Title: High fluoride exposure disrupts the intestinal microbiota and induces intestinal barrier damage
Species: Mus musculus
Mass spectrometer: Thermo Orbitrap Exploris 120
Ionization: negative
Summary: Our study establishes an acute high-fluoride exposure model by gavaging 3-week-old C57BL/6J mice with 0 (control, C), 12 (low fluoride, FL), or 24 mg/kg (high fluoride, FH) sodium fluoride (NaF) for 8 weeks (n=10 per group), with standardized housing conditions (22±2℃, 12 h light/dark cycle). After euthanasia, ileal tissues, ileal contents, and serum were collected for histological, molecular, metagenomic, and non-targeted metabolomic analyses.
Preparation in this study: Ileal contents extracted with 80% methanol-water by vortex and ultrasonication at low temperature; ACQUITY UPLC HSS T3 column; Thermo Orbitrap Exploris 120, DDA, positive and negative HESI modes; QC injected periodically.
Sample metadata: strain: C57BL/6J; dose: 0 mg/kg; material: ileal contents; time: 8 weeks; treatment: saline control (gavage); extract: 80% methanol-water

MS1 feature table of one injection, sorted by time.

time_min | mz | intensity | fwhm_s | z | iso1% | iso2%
4.37 | 503.337 | 7.3e5 | 3 | - | - | -
4.37 | 112.985 | 6.0e5 | 11 | - | - | -
4.37 | 443.192 | 5.9e5 | 5 | - | - | -
4.38 | 571.346 | 4.2e6 | 5 | - | - | -
4.38 | 354.191 | 1.7e6 | 2 | 1 | 21 | -
4.38 | 411.238 | 1.0e6 | 3 | 1 | 24 | -
4.38 | 377.233 | 6.8e5 | 2 | - | - | -
4.38 | 579.245 | 5.1e5 | 2 | - | - | -
4.38 | 547.385 | 4.4e6 | 2 | 1 | 31 | -
4.38 | 283.154 | 3.5e6 | 3 | 1 | 18 | -
4.38 | 510.288 | 3.4e6 | 4 | 1 | 30 | -
4.38 | 525.251 | 9.2e5 | 8 | - | - | -
4.39 | 500.292 | 3.9e6 | 4 | - | - | -
4.39 | 567.317 | 2.3e6 | 3 | - | - | -
4.39 | 993.607 | 1.9e6 | 2 | 1 | 59 | 45
4.39 | 871.280 | 1.5e6 | 4 | 1 | 56 | -
4.39 | 521.323 | 1.3e6 | 2 | 1 | 28 | -
4.39 | 536.277 | 9.3e5 | 2 | 2 | 57 | -
4.39 | 573.788 | 7.9e5 | 3 | 2 | 71 | -
4.39 | 393.264 | 5.4e5 | 3 | - | - | -
4.39 | 465.322 | 5.3e5 | 4 | - | - | -
4.39 | 569.333 | 1.2e6 | 2 | - | - | -
4.39 | 578.242 | 1.2e6 | 3 | - | - | -
4.39 | 509.277 | 9.7e5 | 1 | - | - | -
4.39 | 558.335 | 6.6e5 | 8 | - | - | -
4.39 | 614.245 | 5.4e5 | 1 | - | - | -
4.40 | 555.319 | 4.0e6 | 4 | - | - | -
4.40 | 479.300 | 1.2e6 | 4 | 1 | 29 | -
4.40 | 899.312 | 8.2e5 | 2 | 1 | 54 | -
4.40 | 405.188 | 8.1e5 | 2 | - | - | -
4.40 | 980.539 | 7.2e5 | 1 | 1 | 79 | -
4.40 | 414.194 | 6.6e5 | 3 | - | - | -
4.40 | 544.779 | 6.6e5 | 2 | - | - | -
4.40 | 457.235 | 6.4e5 | 1 | - | - | -
4.40 | 605.278 | 6.2e5 | 5 | - | - | -
4.40 | 539.194 | 5.7e5 | 2 | - | - | -
4.40 | 369.227 | 5.4e5 | 5 | - | - | -
4.40 | 556.294 | 1.9e6 | 2 | - | - | -
4.40 | 481.316 | 1.8e6 | 4 | - | - | -
4.40 | 416.211 | 1.5e6 | 3 | - | - | -
